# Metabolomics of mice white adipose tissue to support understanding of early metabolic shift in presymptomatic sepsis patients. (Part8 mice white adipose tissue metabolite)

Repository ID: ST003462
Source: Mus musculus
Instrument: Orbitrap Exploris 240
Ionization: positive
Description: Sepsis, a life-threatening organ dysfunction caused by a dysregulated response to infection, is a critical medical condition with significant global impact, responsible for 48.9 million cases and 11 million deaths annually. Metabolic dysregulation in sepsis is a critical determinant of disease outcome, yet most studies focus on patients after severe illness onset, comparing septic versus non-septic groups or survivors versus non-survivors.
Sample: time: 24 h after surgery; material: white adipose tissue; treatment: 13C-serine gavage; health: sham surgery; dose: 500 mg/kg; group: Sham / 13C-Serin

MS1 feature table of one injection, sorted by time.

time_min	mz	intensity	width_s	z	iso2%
6.18	827.742	1.9e5	2	-	-
6.18	179.128	1.7e5	3	-	-
6.18	621.308	1.4e5	2	-	-
6.18	197.128	1.3e5	3	-	-
6.18	425.449	1.1e5	3	-	-
6.18	129.054	9.5e4	4	-	-
6.18	184.144	9.3e4	5	-	-
6.18	333.300	8.9e4	159	-	-
6.18	164.034	8.4e4	7	-	-
6.18	733.710	8.3e4	2	-	-
6.18	334.730	8.3e4	7	-	-
6.19	715.404	3.5e5	3	3	-
6.19	545.040	2.3e5	3	-	-
6.19	544.788	2.1e5	3	2	-
6.19	433.791	1.5e5	3	2	-
6.19	670.063	1.1e5	3	3	-
6.19	544.537	9.5e4	3	-	-
6.19	177.076	8.9e4	5	-	-
6.19	536.805	8.1e4	3	-	-
6.19	503.049	6.8e4	3	-	-
6.20	209.138	4.4e5	3	-	-
6.20	237.123	3.0e5	3	-	-
6.20	649.346	1.3e5	3	3	-
6.20	690.028	7.4e4	3	-	-
6.21	146.118	4.0e5	3	-	-
6.21	267.134	2.5e5	3	-	-
6.21	171.115	2.4e5	3	-	-
6.21	86.096	1.6e5	9	-	-
6.21	517.356	7.8e4	4	2	-
6.22	173.081	3.4e5	2	-	-
6.22	472.240	2.8e5	3	-	-
6.22	305.157	2.2e5	3	-	-
6.22	190.107	2.2e5	3	-	-
6.22	83.049	2.0e5	3	-	-
6.22	109.101	1.6e5	3	-	-
6.22	177.112	1.5e5	3	-	-
6.22	137.060	1.2e5	3	-	-
6.23	135.102	7.8e5	3	-	-
6.23	73.065	4.2e5	3	-	-
6.23	198.076	3.7e5	3	-	-
